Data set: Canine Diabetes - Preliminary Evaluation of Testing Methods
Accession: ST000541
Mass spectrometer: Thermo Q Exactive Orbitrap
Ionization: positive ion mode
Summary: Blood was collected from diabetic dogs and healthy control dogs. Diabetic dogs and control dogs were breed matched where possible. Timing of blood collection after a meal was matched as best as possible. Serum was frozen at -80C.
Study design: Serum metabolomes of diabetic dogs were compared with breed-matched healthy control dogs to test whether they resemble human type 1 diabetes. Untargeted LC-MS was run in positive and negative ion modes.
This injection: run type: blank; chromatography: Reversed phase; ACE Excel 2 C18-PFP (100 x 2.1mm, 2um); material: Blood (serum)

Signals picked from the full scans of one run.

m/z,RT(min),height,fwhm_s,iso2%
77.999,13.36,1.1e5,2,-
207.501,13.36,9.9e4,21,-
92.006,13.37,9.9e4,4,-
258.278,13.37,2.2e5,2,-
195.993,13.37,7.0e5,140,-
89.008,13.37,6.0e5,1,-
149.059,13.38,1.3e5,3,-
91.008,13.38,3.2e5,3,-
90.009,13.38,1.3e5,18,-
200.200,13.39,1.8e5,2,-
114.516,13.39,1.2e5,45,-
88.509,13.39,1.4e5,10,-
137.037,13.40,1.2e5,41,-
193.503,13.40,2.3e5,84,-
99.014,13.40,1.9e5,4,-
130.533,13.40,1.7e5,92,-
88.509,13.40,1.2e5,2,-
211.205,13.40,9.5e4,9,-
92.503,13.40,2.7e5,18,-
70.991,13.40,1.6e5,2,-
111.054,13.42,1.5e5,3,-
396.331,13.43,2.3e5,2,-
269.208,13.44,1.1e5,6,-
91.008,13.44,2.9e5,2,-
111.519,13.45,5.9e5,95,-
394.328,13.45,1.1e5,2,-
89.008,13.45,6.6e5,2,-
156.990,13.45,4.1e5,264,-
97.514,13.45,2.3e5,46,-
131.022,13.45,1.4e5,84,-
88.509,13.45,1.1e5,4,-
81.518,13.47,1.2e5,4,-
149.988,13.47,9.7e4,83,-
70.991,13.47,1.6e5,6,-
92.006,13.47,9.8e4,4,-
91.005,13.48,1.2e5,6,-
261.465,13.48,9.2e4,7,-
211.169,13.49,1.1e5,11,-
335.278,13.49,5.0e5,2,-
355.223,13.49,1.4e5,2,-
357.260,13.49,5.5e5,2,-
77.999,13.49,1.2e5,32,-
249.184,13.50,1.2e5,2,-
413.279,13.50,9.7e4,11,-
70.012,13.51,1.8e5,23,-
119.013,13.51,1.9e5,77,-
92.006,13.51,1.1e5,2,-
149.023,13.53,4.4e5,2,-
167.033,13.53,3.7e5,2,-
279.158,13.53,6.9e5,2,-
223.988,13.53,4.8e5,163,-
99.014,13.53,1.9e5,8,-
322.271,13.53,1.0e5,2,-
282.278,13.54,1.7e5,2,-
300.289,13.54,1.0e5,2,-
119.025,13.55,1.7e5,129,-
225.148,13.55,1.3e5,2,-
89.008,13.55,6.5e5,3,-
337.104,13.55,2.5e5,2,-
70.991,13.55,1.8e5,8,-
93.503,13.55,9.7e4,9,-
149.059,13.55,1.4e5,3,-
425.278,13.55,1.0e5,20,-
91.502,13.56,1.5e5,10,-
91.008,13.56,3.1e5,3,-
229.143,13.56,1.2e5,2,-
430.292,13.58,1.5e5,2,-
84.058,13.58,9.3e4,23,-
199.169,13.59,6.4e5,3,-
444.307,13.59,4.5e5,3,-
248.601,13.59,1.3e5,2,-
181.158,13.59,1.2e5,3,-
88.509,13.59,1.1e5,3,-
457.303,13.59,1.3e5,2,-
269.114,13.59,1.2e5,2,-
499.313,13.59,1.1e5,2,-
239.615,13.59,1.0e5,2,-
196.993,13.59,9.6e4,67,-
90.008,13.60,1.1e5,6,-
89.008,13.60,6.0e5,2,-
92.006,13.60,1.1e5,1,-
111.054,13.61,1.2e5,3,-
92.006,13.61,1.1e5,1,-
247.226,13.62,3.3e5,2,-
264.252,13.62,9.5e4,2,-
91.008,13.63,3.0e5,2,-
99.014,13.63,1.7e5,10,-
269.208,13.63,2.9e5,2,-
89.008,13.63,6.8e5,1,-
92.006,13.65,9.4e4,2,-
92.503,13.65,2.3e5,1,-
110.989,13.66,2.7e5,30,-
240.231,13.66,1.3e5,11,-
89.008,13.67,6.7e5,2,-
92.503,13.68,2.9e5,5,-
282.278,13.68,1.5e5,2,-
125.529,13.69,1.9e5,84,-
111.519,13.69,6.5e5,20,-
91.027,13.70,1.6e5,17,-
92.006,13.70,1.0e5,8,-
202.509,13.70,1.2e5,30,-
89.008,13.71,6.5e5,1,48
211.205,13.71,1.0e5,6,-
78.999,13.73,1.2e5,5,-
89.008,13.73,6.8e5,2,-
88.509,13.73,1.3e5,10,-
92.503,13.74,2.6e5,1,-
89.008,13.76,6.6e5,2,-
91.008,13.76,3.1e5,3,-
92.503,13.76,2.4e5,1,-
412.777,13.77,1.8e5,34,-
316.320,13.77,1.4e5,3,-
279.101,13.77,4.9e5,2,-
158.986,13.77,1.6e5,164,-
282.909,13.77,1.5e5,66,-
88.509,13.77,1.0e5,8,-
325.142,13.78,9.7e4,2,-
108.023,13.78,2.1e5,93,-
251.069,13.78,2.0e5,2,-
99.014,13.79,1.8e5,5,-
90.008,13.79,1.1e5,2,-
111.053,13.80,1.8e5,1,-
91.008,13.80,3.6e5,3,-
92.503,13.80,2.6e5,3,-
70.991,13.80,1.8e5,8,-
82.022,13.81,1.1e5,6,-
204.138,13.83,6.2e5,2,-
113.518,13.83,4.3e5,275,-
74.060,13.83,3.4e5,1,-
249.086,13.85,1.2e5,2,-
92.006,13.85,1.1e5,3,-
419.249,13.86,9.8e4,49,-
70.012,13.87,1.2e5,13,-
70.991,13.87,1.8e5,4,-
445.254,13.87,2.0e5,2,-
405.262,13.88,1.9e5,2,-
371.100,13.88,1.3e5,2,14
389.110,13.89,3.6e5,2,22
406.137,13.89,9.2e4,2,-
411.092,13.89,2.1e5,3,-
209.153,13.90,6.0e5,2,-
70.991,13.90,1.7e5,2,-
92.006,13.90,1.0e5,3,-
89.008,13.91,5.8e5,2,-
100.014,13.92,1.6e5,139,-
804.550,13.92,3.5e5,82,-
89.008,13.93,6.5e5,2,-
74.060,13.93,3.8e5,8,-
92.006,13.93,1.1e5,3,-
322.294,13.94,1.4e5,3,-
327.249,13.94,9.9e4,3,-
305.268,13.94,9.7e4,4,-
418.248,13.94,9.1e4,25,-
111.519,13.95,7.0e5,14,-
70.991,13.95,1.8e5,3,-
255.231,13.95,1.1e5,3,-
91.008,13.96,3.3e5,7,-
89.008,13.97,6.2e5,3,-
110.990,13.97,2.5e5,3,-
225.221,13.97,1.1e5,8,-
91.027,13.97,1.1e5,2,-
90.008,13.97,9.2e4,13,-
111.985,13.98,9.7e4,46,-
91.008,13.98,3.0e5,1,-
70.991,13.98,1.6e5,1,-
325.142,13.98,1.3e5,2,-
112.050,13.98,1.1e5,26,-
92.006,13.98,1.0e5,1,-
181.988,13.99,3.9e5,303,-
88.509,13.99,9.8e4,5,-
316.320,14.00,1.2e5,3,-
91.027,14.00,1.0e5,1,-
91.008,14.01,3.2e5,2,-
92.006,14.01,1.1e5,2,-
84.058,14.01,9.8e4,9,-
70.991,14.02,1.8e5,3,-
92.503,14.02,2.9e5,21,-
99.014,14.03,1.5e5,6,-
410.346,14.03,1.5e5,2,-
111.054,14.03,1.4e5,4,-
89.008,14.04,6.0e5,3,-
91.027,14.04,9.6e4,1,-
92.006,14.04,9.4e4,2,-
805.553,14.04,1.7e5,73,-
89.008,14.05,6.0e5,1,-
420.765,14.05,1.1e5,10,-
74.060,14.06,3.6e5,1,-
420.247,14.06,1.8e5,37,-
99.014,14.06,1.5e5,22,-
74.060,14.07,3.7e5,1,-
89.008,14.09,6.0e5,3,-
84.058,14.09,9.1e4,3,-
88.509,14.09,1.0e5,5,-
261.242,14.10,9.6e4,2,-
112.048,14.11,1.1e5,52,-
283.224,14.11,9.9e4,3,-
366.320,14.11,4.4e5,3,-
249.184,14.11,4.4e5,2,-
110.989,14.11,2.7e5,11,-
349.293,14.11,1.8e5,3,-
92.006,14.11,1.2e5,3,-
283.262,14.11,1.0e5,3,-
418.747,14.12,1.9e5,76,-
91.008,14.12,3.3e5,6,-
371.276,14.12,2.2e5,3,-
91.008,14.14,2.8e5,1,-
363.219,14.15,3.1e5,2,-
70.991,14.15,1.8e5,7,-
300.289,14.17,1.6e5,4,-
92.006,14.17,1.2e5,5,-
91.008,14.17,3.3e5,3,-
255.231,14.17,1.1e5,3,-
84.057,14.17,1.0e5,4,-
89.008,14.17,5.8e5,3,-
112.050,14.17,1.0e5,13,-
203.106,14.18,4.2e5,2,-
419.747,14.18,3.3e5,91,-
327.249,14.18,3.3e5,3,-
161.096,14.18,2.0e5,2,-
228.593,14.18,1.3e5,3,-
322.294,14.18,5.9e5,3,-
305.267,14.18,3.1e5,3,-
322.237,14.18,1.8e5,3,-
318.062,14.18,1.6e5,2,-
111.054,14.18,1.4e5,4,-
219.606,14.18,1.4e5,2,-
208.079,14.19,1.3e5,3,-
92.503,14.19,2.9e5,2,-
111.142,14.20,9.8e4,1,-
213.184,14.20,2.1e5,4,-
91.008,14.20,3.1e5,2,-
111.987,14.20,1.1e5,55,-
74.060,14.21,4.2e5,13,-
228.268,14.21,2.1e5,4,-
122.071,14.22,9.1e4,21,-
92.006,14.23,9.4e4,1,-
92.503,14.24,3.3e5,15,-
70.991,14.24,1.8e5,3,-
283.262,14.24,2.1e5,2,-
111.054,14.24,1.4e5,4,-
78.999,14.25,1.1e5,12,-
91.008,14.26,3.2e5,4,-
70.991,14.26,1.7e5,3,-
93.503,14.26,9.4e4,14,-
92.006,14.27,1.2e5,8,-
283.223,14.27,1.2e5,3,-
139.075,14.28,1.2e5,3,-
251.200,14.28,4.1e5,3,-
429.372,14.28,2.2e5,56,-
261.242,14.28,2.2e5,2,-
274.216,14.28,9.1e4,3,-
219.174,14.29,5.5e5,2,-
701.557,14.29,1.3e5,41,-
502.373,14.29,1.2e5,4,-
89.008,14.29,6.5e5,6,-
113.070,14.29,1.7e5,1,-
84.057,14.29,1.0e5,8,-
423.766,14.29,9.2e4,13,-
420.745,14.30,1.2e5,5,-
70.991,14.30,1.7e5,2,-
108.056,14.30,1.1e5,2,-
95.060,14.30,1.1e5,6,-
91.008,14.31,3.1e5,1,-
433.260,14.31,1.1e5,20,-
91.008,14.32,3.4e5,1,-
269.247,14.32,2.4e5,2,-
89.008,14.32,6.3e5,2,-
84.057,14.32,1.0e5,9,-
291.229,14.32,9.5e4,2,-
111.054,14.33,1.3e5,3,-
283.262,14.33,1.3e5,3,-
89.008,14.33,5.4e5,1,-
830.565,14.34,1.4e5,77,-
145.954,14.34,9.1e4,105,-
458.346,14.34,2.2e5,4,-
70.991,14.34,1.7e5,3,-
81.520,14.35,6.7e5,2,-
74.060,14.37,3.7e5,10,-
89.008,14.37,5.8e5,2,-
91.008,14.38,3.3e5,5,-
81.520,14.38,7.0e5,4,-
111.053,14.38,2.2e5,3,-
101.509,14.38,1.5e5,31,-
92.006,14.38,1.1e5,3,-
112.050,14.38,1.1e5,19,-
111.987,14.39,1.0e5,11,-
433.763,14.39,3.0e5,171,-
432.759,14.39,2.1e5,67,-
328.320,14.39,1.6e5,2,-
310.309,14.39,1.5e5,2,-
134.032,14.40,1.2e5,13,-
111.051,14.41,2.8e5,89,-
658.509,14.41,9.4e4,3,-
414.320,14.41,2.4e5,4,-
70.991,14.42,1.8e5,6,-
419.276,14.42,1.5e5,4,-
99.014,14.42,1.3e5,1,-
92.006,14.42,1.1e5,1,-
111.142,14.42,9.6e4,2,-
110.897,14.43,9.5e4,2,-
89.008,14.43,6.1e5,4,-
283.262,14.43,5.3e5,2,-
92.006,14.44,1.3e5,2,-
241.215,14.44,9.8e4,15,-
91.008,14.45,3.0e5,2,-
99.014,14.45,1.2e5,7,-
114.517,14.45,9.3e4,13,-
92.503,14.46,2.7e5,5,-
92.006,14.46,1.1e5,2,-
111.987,14.46,1.1e5,7,-
89.008,14.46,5.7e5,1,-
110.989,14.46,2.9e5,22,-
487.359,14.46,1.1e5,6,-
84.057,14.46,1.0e5,4,-
81.520,14.46,6.8e5,2,-
227.200,14.46,1.7e5,6,-
614.483,14.47,9.7e4,5,-
111.054,14.47,1.5e5,3,-
81.520,14.48,6.1e5,2,-
375.249,14.48,1.2e5,4,-
85.076,14.48,3.2e5,1,-
227.127,14.48,9.8e4,4,-
102.066,14.48,9.5e4,13,-
370.294,14.49,2.4e5,4,-
90.526,14.49,6.7e5,8,-
92.006,14.50,1.1e5,2,-
91.008,14.51,3.1e5,3,-
310.309,14.51,1.2e5,3,-
74.060,14.51,3.5e5,6,-
328.320,14.51,1.3e5,3,-
111.986,14.51,9.2e4,2,-
277.179,14.52,6.7e5,2,-
262.143,14.52,3.0e5,2,-
70.991,14.52,1.6e5,3,-
570.456,14.53,1.5e5,6,-
81.520,14.53,6.2e5,2,-
84.057,14.53,1.1e5,2,-
92.006,14.53,1.0e5,1,-
432.263,14.53,9.6e4,7,-
81.520,14.55,6.0e5,3,-
85.076,14.55,4.5e5,2,-
108.056,14.55,1.3e5,1,-
221.153,14.55,1.1e5,3,-
91.008,14.55,3.2e5,3,-
113.070,14.55,1.3e5,2,-
141.528,14.56,1.0e5,9,-
89.008,14.56,5.7e5,5,-
92.006,14.56,1.1e5,2,-
478.329,14.56,1.1e5,7,-
283.262,14.56,3.9e5,2,-
468.389,14.56,1.3e5,3,-
355.281,14.56,9.5e4,3,-
84.058,14.57,1.0e5,2,-
89.008,14.57,5.7e5,2,-
110.989,14.57,2.6e5,10,-
70.991,14.57,1.9e5,5,-
111.987,14.57,1.0e5,4,-
796.626,14.58,1.3e5,10,-
365.134,14.58,2.8e5,3,-
360.179,14.58,1.8e5,2,-
163.075,14.58,5.5e5,6,-
74.060,14.58,3.5e5,4,-
343.153,14.58,3.0e5,3,-
81.520,14.60,4.9e5,2,-
403.247,14.60,1.7e5,7,-
84.057,14.60,1.1e5,1,-
92.006,14.60,9.6e4,3,-
91.008,14.60,3.1e5,1,-
102.066,14.60,9.7e4,4,-
85.076,14.61,2.6e5,1,-
526.430,14.61,2.5e5,6,-
92.006,14.61,9.8e4,1,-
89.008,14.62,5.1e5,2,-
81.520,14.62,5.0e5,3,-
92.503,14.62,2.6e5,4,-
92.006,14.62,1.1e5,2,-
424.362,14.64,2.4e5,3,-
111.053,14.64,1.8e5,1,-
429.318,14.64,1.1e5,2,-
202.509,14.66,1.0e5,4,-
81.520,14.66,4.4e5,1,-
70.991,14.66,1.8e5,3,-
91.008,14.67,3.0e5,5,-
90.526,14.67,5.4e5,6,-
487.359,14.67,1.4e5,3,-
482.404,14.68,5.1e5,6,-
99.014,14.69,1.1e5,11,-
483.407,14.69,1.4e5,6,-
111.987,14.69,9.7e4,7,-
92.006,14.70,1.5e5,4,-
313.142,14.70,4.0e5,2,-
275.257,14.70,1.8e5,2,-
297.240,14.70,1.4e5,3,-
229.582,14.70,3.8e5,2,-
299.257,14.70,1.1e5,6,-
301.140,14.70,1.1e5,2,-
210.066,14.70,1.1e5,2,-
209.069,14.71,2.8e5,2,-
230.580,14.71,1.6e5,3,-
228.232,14.72,2.3e5,3,-
